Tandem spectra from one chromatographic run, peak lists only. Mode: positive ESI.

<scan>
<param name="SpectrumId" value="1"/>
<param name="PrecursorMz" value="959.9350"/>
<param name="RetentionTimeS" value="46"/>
<mass_to_charge>958.0691 958.0163 948.4832 945.9727 881.6190 766.0075 763.6632 711.6027 463.0625 252.9276 150.1216 134.0174</mass_to_charge>
<rel_int>72 100 35 19 33 38 50 9 16 61 16 16</rel_int>
</scan>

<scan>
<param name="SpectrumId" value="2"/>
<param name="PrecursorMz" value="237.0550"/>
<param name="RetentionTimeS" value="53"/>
<mass_to_charge>220.0526 219.0528 218.8749 209.0703 208.0543 191.0591 173.0532 162.0520 151.0800 147.0381 96.9876</mass_to_charge>
<rel_int>16 100 30 44 10 35 28 5 40 25 17</rel_int>
</scan>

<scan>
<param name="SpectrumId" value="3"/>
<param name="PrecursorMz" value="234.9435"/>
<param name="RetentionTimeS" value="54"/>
<mass_to_charge>233.0730 216.9356 213.0606 209.0629 207.0492 95.0825</mass_to_charge>
<rel_int>31 100 12 59 9 68</rel_int>
</scan>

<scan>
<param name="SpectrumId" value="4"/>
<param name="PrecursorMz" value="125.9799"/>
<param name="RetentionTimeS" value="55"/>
<mass_to_charge>124.0321 99.0015 97.0049 84.9511</mass_to_charge>
<rel_int>29 100 24 19</rel_int>
</scan>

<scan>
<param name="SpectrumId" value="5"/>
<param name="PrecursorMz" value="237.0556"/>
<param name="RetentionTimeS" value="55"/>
<mass_to_charge>219.0661 210.0451 195.0161 191.0547 189.0411 183.0537 169.0348 156.9902 139.1297 101.0568 90.9757</mass_to_charge>
<rel_int>56 43 52 34 65 71 85 70 30 64 100</rel_int>
</scan>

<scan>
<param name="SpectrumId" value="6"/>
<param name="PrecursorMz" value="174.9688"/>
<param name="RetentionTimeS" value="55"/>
<mass_to_charge>158.9632 158.0009 156.9608 138.9636 125.0030</mass_to_charge>
<rel_int>7 100 77 34 43</rel_int>
</scan>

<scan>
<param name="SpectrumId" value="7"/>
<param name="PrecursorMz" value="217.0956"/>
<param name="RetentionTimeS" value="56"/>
<mass_to_charge>209.0737 191.0582 174.9725 173.0673 170.0107 157.0820 155.0674 140.9550 112.9905</mass_to_charge>
<rel_int>90 70 96 22 66 100 44 47 58</rel_int>
</scan>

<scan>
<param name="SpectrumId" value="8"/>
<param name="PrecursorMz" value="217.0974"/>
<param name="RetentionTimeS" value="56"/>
<mass_to_charge>206.9827 199.0635 198.9566 194.9690 191.0587 176.0133 157.0834 84.9595</mass_to_charge>
<rel_int>51 52 65 59 69 71 100 84</rel_int>
</scan>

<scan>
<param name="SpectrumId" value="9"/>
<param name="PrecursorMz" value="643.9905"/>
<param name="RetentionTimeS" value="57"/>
<mass_to_charge>625.5433 608.7384 586.7351 581.7843 560.7361 547.5311 513.4352 480.9633 300.9422</mass_to_charge>
<rel_int>51 55 81 18 18 82 61 100 73</rel_int>
</scan>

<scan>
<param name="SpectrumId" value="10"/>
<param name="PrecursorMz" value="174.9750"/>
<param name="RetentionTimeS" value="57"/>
<mass_to_charge>156.9692 138.9617 118.0622</mass_to_charge>
<rel_int>100 63 51</rel_int>
</scan>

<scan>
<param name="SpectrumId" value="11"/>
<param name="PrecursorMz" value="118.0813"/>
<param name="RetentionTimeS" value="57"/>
<mass_to_charge>118.0830 100.0261 99.0430 94.8983 82.0116</mass_to_charge>
<rel_int>100 8 30 5 33</rel_int>
</scan>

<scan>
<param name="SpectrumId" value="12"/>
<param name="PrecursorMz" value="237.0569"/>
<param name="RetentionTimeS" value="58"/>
<mass_to_charge>219.0615 219.0275 209.0678 207.0553 202.0858 191.1040 191.0591 151.0286 147.9711 112.9902</mass_to_charge>
<rel_int>100 37 39 40 31 52 87 31 41 54</rel_int>
</scan>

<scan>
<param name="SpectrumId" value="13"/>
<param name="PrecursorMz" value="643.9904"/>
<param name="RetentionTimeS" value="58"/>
<mass_to_charge>641.8351 641.2942 628.7991 547.2847 534.9257 492.8656 479.1534 473.3577 406.7632 384.9254 365.7997 350.8845 330.8793</mass_to_charge>
<rel_int>14 51 83 44 75 42 91 93 89 39 22 100 62</rel_int>
</scan>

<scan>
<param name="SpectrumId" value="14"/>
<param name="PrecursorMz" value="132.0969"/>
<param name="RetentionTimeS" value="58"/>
<mass_to_charge>132.1006 116.0290 113.9654 86.0969</mass_to_charge>
<rel_int>100 26 59 92</rel_int>
</scan>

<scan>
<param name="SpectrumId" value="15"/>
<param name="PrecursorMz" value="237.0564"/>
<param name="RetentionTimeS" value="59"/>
<mass_to_charge>220.1785 219.1254 219.0531 218.9798 217.9517 210.0751 209.0689 191.0518 173.0460 148.9853 130.9991 100.8811</mass_to_charge>
<rel_int>12 8 100 11 7 18 18 12 19 27 12 4</rel_int>
</scan>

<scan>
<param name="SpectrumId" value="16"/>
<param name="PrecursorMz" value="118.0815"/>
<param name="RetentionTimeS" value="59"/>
<mass_to_charge>118.0854 115.9994 91.0517</mass_to_charge>
<rel_int>100 13 10</rel_int>
</scan>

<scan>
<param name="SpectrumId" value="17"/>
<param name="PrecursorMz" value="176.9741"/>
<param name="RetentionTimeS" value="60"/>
<mass_to_charge>158.9614 136.9551 128.9495 125.0014</mass_to_charge>
<rel_int>52 100 81 87</rel_int>
</scan>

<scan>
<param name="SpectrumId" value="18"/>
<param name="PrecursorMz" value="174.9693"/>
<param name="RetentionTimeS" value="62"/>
<mass_to_charge>158.0014 157.0508 156.9631 148.0722 146.9485 104.0518</mass_to_charge>
<rel_int>100 44 74 74 69 79</rel_int>
</scan>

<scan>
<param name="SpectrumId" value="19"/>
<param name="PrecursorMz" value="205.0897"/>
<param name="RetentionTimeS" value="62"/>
<mass_to_charge>195.0718 189.7823 188.9493 188.0705 185.9779 178.1157 159.0915 146.0635 132.0866 114.0528</mass_to_charge>
<rel_int>13 2 3 100 8 8 17 12 12 10</rel_int>
</scan>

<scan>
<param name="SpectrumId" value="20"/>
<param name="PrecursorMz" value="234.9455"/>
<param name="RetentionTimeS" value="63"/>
<mass_to_charge>207.0280 191.0569 175.9363</mass_to_charge>
<rel_int>100 42 48</rel_int>
</scan>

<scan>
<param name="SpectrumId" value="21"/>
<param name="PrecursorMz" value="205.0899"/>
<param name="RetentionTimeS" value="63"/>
<mass_to_charge>189.0769 188.0693 188.0172 185.9388 177.1397 170.9502 168.9244 160.0753 158.0097 146.0599 145.0815 144.0793 132.0801 118.0641 83.0223</mass_to_charge>
<rel_int>13 100 5 5 6 6 4 3 3 17 3 7 6 6 4</rel_int>
</scan>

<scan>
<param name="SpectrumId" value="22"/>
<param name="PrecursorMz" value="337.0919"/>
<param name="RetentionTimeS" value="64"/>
<mass_to_charge>318.0738 283.0086 282.9149 257.8874 240.2390 205.0738 188.0326 185.9470</mass_to_charge>
<rel_int>58 43 53 100 43 86 64 16</rel_int>
</scan>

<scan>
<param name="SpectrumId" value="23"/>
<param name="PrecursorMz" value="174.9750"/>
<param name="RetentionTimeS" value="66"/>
<mass_to_charge>158.9622 158.0035 157.9708 157.0729 156.9610 148.0506 145.0250 120.0238 96.0302</mass_to_charge>
<rel_int>34 92 39 16 100 34 33 42 67</rel_int>
</scan>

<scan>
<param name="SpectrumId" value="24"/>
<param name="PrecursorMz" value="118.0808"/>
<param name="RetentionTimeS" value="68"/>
<mass_to_charge>118.0840 90.4523</mass_to_charge>
<rel_int>100 5</rel_int>
</scan>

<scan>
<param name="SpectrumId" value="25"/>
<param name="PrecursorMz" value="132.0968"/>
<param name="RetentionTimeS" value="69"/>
<mass_to_charge>115.0729 113.9636 113.9456 110.9807 86.0957</mass_to_charge>
<rel_int>26 19 24 5 100</rel_int>
</scan>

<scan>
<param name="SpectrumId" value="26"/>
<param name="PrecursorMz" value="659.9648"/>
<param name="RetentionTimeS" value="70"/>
<mass_to_charge>573.0442 572.2289 548.2191 531.7767 362.9016 352.9732 351.6828 205.9389</mass_to_charge>
<rel_int>29 31 97 60 100 23 17 35</rel_int>
</scan>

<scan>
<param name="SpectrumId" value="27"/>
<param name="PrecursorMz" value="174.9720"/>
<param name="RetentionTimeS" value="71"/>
<mass_to_charge>174.9712 164.9916 157.9801 156.9781 109.9937</mass_to_charge>
<rel_int>100 33 26 25 35</rel_int>
</scan>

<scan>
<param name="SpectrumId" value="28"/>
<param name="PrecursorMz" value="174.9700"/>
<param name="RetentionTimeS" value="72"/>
<mass_to_charge>158.0013 146.0299 139.0763 134.9749 115.0331 100.0722</mass_to_charge>
<rel_int>100 54 72 67 67 65</rel_int>
</scan>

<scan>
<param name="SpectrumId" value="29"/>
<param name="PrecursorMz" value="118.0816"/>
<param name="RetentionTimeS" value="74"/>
<mass_to_charge>118.0854 82.9424</mass_to_charge>
<rel_int>100 11</rel_int>
</scan>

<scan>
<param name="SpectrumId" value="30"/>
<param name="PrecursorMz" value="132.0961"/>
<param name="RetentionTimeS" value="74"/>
<mass_to_charge>117.9577 113.9631 113.0592</mass_to_charge>
<rel_int>50 100 77</rel_int>
</scan>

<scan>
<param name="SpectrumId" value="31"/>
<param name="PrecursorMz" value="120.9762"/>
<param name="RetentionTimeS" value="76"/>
<mass_to_charge>120.9796 104.0711 102.9708 91.0277 86.0022 84.9586 79.0160</mass_to_charge>
<rel_int>23 11 31 20 5 100 30</rel_int>
</scan>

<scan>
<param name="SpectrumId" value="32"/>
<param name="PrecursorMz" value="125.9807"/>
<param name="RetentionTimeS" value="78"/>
<mass_to_charge>125.9805 120.9745 117.0121 109.1021 108.9824 106.9894 99.0014 97.0059 89.9618</mass_to_charge>
<rel_int>24 19 16 32 25 24 100 20 39</rel_int>
</scan>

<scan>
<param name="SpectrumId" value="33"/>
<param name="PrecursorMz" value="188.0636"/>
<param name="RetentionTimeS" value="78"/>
<mass_to_charge>188.0651 181.7906 173.1193 167.0174 148.0698 146.0581 144.1062 123.0779 84.9565</mass_to_charge>
<rel_int>89 3 14 15 12 100 15 15 18</rel_int>
</scan>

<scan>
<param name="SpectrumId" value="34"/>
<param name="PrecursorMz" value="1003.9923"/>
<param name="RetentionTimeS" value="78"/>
<mass_to_charge>953.9566 946.0378 944.9803 943.9838 922.0091 852.7783 812.6273 784.6666 753.2076 720.4055 677.9683 549.7609 518.1573 423.5182</mass_to_charge>
<rel_int>4 8 17 100 15 7 7 12 11 4 4 14 10 3</rel_int>
</scan>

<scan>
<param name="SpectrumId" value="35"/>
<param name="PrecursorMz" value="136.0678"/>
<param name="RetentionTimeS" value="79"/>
<mass_to_charge>118.9396</mass_to_charge>
<rel_int>100</rel_int>
</scan>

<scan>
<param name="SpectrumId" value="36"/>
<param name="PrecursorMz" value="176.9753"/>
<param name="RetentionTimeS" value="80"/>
<mass_to_charge>176.9770 164.9695 159.9645 158.0029 141.9546 140.9552 130.9734</mass_to_charge>
<rel_int>100 45 73 50 50 55 53</rel_int>
</scan>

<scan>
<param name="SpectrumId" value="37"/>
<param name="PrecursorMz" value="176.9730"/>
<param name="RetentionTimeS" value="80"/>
<mass_to_charge>158.0033 141.9582 139.9604 136.0737 128.9862</mass_to_charge>
<rel_int>100 68 27 45 93</rel_int>
</scan>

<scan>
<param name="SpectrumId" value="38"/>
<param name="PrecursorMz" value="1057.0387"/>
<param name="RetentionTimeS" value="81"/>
<mass_to_charge>1012.4968 1007.9727 978.6375 949.2381 945.0455 944.9805 944.1851 943.9894 921.9967 903.1392 882.6058 880.9126 876.6168 839.3265 809.0062 789.9675 351.9494 318.1049 287.2814 241.1095 139.0338 137.0674</mass_to_charge>
<rel_int>7 5 5 5 9 6 8 100 6 11 2 6 9 13 5 6 14 2 2 14 10 13</rel_int>
</scan>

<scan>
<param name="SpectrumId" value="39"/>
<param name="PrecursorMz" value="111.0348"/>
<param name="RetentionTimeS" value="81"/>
<mass_to_charge>99.5314 98.5135 97.1579 97.0249 94.1432 90.5246 88.0243</mass_to_charge>
<rel_int>32 46 6 17 51 100 42</rel_int>
</scan>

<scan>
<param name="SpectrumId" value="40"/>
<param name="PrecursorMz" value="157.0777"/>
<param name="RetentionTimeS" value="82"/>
<mass_to_charge>140.1155 133.9830 102.9688 102.0872 84.9676</mass_to_charge>
<rel_int>46 100 82 70 75</rel_int>
</scan>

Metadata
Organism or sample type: Homo sapiens
Mass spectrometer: maXis
Preparation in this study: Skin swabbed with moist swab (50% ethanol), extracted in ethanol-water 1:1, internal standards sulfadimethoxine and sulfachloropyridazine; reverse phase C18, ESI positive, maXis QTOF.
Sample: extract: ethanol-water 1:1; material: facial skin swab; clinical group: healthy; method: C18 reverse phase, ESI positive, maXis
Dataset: Shiseido skin samples
Keywords: skin, beauty products
Repository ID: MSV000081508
